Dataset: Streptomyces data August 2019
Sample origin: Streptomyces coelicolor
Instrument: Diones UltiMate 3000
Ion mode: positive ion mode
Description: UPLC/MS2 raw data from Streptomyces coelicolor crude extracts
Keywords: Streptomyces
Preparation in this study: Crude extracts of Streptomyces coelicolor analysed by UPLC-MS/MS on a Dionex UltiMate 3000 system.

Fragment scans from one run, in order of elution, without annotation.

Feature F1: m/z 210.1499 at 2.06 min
strong (>30%): 210.149
medium (5-30%): 95.050 110.097 192.138
weak (<5%): 84.082 86.097 98.097 113.060 164.071 174.128

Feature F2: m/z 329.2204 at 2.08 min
strong (>30%): 96.082 113.108 141.102 209.165 312.192 329.219
medium (5-30%): 84.082 195.150 226.192 237.160

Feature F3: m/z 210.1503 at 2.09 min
strong (>30%): 210.149
medium (5-30%): 95.050 110.097 192.139
weak (<5%): 84.082 86.097 98.097 113.060 146.060 164.071

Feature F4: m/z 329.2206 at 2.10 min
strong (>30%): 96.082 113.108 141.102 209.165 312.192 329.219
medium (5-30%): 70.066 84.082 195.149 226.192

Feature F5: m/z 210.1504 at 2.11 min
strong (>30%): 210.149
medium (5-30%): 95.050 110.097 164.071 192.138
weak (<5%): 84.082 86.097 98.097 113.060 146.060

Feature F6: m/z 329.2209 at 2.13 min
strong (>30%): 96.082 113.108 141.102 209.165 312.192 329.218
medium (5-30%): 70.066 84.082 195.149 226.192

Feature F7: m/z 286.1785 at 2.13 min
strong (>30%): 86.097 112.113 156.066 173.092
medium (5-30%): 70.066 84.082 126.092 244.130 268.129 286.178

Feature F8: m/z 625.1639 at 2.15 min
strong (>30%): 287.074 419.117
medium (5-30%): 437.128 625.160
weak (<5%): 141.101 155.031 305.084 493.115

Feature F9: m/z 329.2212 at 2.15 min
strong (>30%): 84.082 96.081 113.108 141.102 209.165 312.192 329.219
medium (5-30%): 70.066 195.149 226.192

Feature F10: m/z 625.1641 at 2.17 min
strong (>30%): 419.117
medium (5-30%): 287.074 437.127 625.159
weak (<5%): 155.031 493.118

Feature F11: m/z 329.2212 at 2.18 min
strong (>30%): 84.082 96.081 113.108 141.102 209.165 312.192 329.218
medium (5-30%): 70.066 195.149 237.160

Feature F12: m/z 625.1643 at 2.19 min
strong (>30%): 419.117
medium (5-30%): 287.074 437.128 625.159
weak (<5%): 155.031 305.085 493.118

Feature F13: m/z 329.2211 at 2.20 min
strong (>30%): 84.082 96.081 113.108 141.102 209.165 312.192 329.219
medium (5-30%): 98.097 169.134 195.149

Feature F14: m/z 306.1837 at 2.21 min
strong (>30%): 96.082 289.155
medium (5-30%): 70.066 82.066 84.082 113.108 141.102 229.135 275.139 306.182

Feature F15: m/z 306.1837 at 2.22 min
strong (>30%): 96.082 289.155
medium (5-30%): 70.066 82.066 84.082 113.108 229.134 243.149 275.139 306.181

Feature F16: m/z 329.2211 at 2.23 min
strong (>30%): 84.082 96.082 113.108 141.102 209.165 312.192 329.219
medium (5-30%): 98.097 169.134 195.149

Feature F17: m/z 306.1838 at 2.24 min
strong (>30%): 96.082 289.155
medium (5-30%): 70.066 82.066 84.082 98.097 113.108 229.134 275.139 306.181

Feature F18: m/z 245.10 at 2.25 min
strong (>30%): 181.097
medium (5-30%): 125.071 153.066 227.085
weak (<5%): 153.102

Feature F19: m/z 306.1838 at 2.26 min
strong (>30%): 96.082 289.155
medium (5-30%): 70.066 82.066 84.082 113.108 141.103 229.134 275.139 306.181

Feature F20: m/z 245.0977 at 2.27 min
strong (>30%): 181.097
medium (5-30%): 125.071 153.066 227.085 245.096
weak (<5%): 153.103

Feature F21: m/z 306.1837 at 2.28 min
strong (>30%): 96.082 289.155
medium (5-30%): 70.066 82.066 84.082 113.108 141.102 229.134 275.139 306.181

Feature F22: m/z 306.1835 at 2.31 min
strong (>30%): 96.081 289.155
medium (5-30%): 70.066 82.066 84.082 98.097 113.108 229.134 275.139 306.181

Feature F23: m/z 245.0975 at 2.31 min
strong (>30%): 181.097
medium (5-30%): 125.071 153.066 227.085 245.096
weak (<5%): 153.102

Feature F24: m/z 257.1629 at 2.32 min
strong (>30%): 257.161
medium (5-30%): 70.066 112.087 211.156 214.155 240.135
weak (<5%): 115.087 158.093 168.150 194.129

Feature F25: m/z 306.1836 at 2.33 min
strong (>30%): 96.082 289.155
medium (5-30%): 70.066 82.066 84.082 98.097 113.108 229.134 275.139 306.182

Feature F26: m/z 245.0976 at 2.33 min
strong (>30%): 181.097
medium (5-30%): 125.071 153.066 227.085 245.096
weak (<5%): 153.102

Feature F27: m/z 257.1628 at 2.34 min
strong (>30%): 257.161
medium (5-30%): 70.066 112.087 211.156 214.155
weak (<5%): 97.077 158.093 168.150 194.129 240.134

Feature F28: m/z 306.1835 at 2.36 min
strong (>30%): 96.082 289.155
medium (5-30%): 70.066 82.066 84.082 113.108 141.102 229.134 275.139 306.182

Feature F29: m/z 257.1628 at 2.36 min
strong (>30%): 257.161
medium (5-30%): 70.066 112.087 211.156 214.155
weak (<5%): 115.087 158.093 168.150 194.129 240.135

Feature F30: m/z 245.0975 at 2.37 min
strong (>30%): 181.097
medium (5-30%): 125.071 153.066 227.085 245.096
weak (<5%): 70.066 84.082 153.102
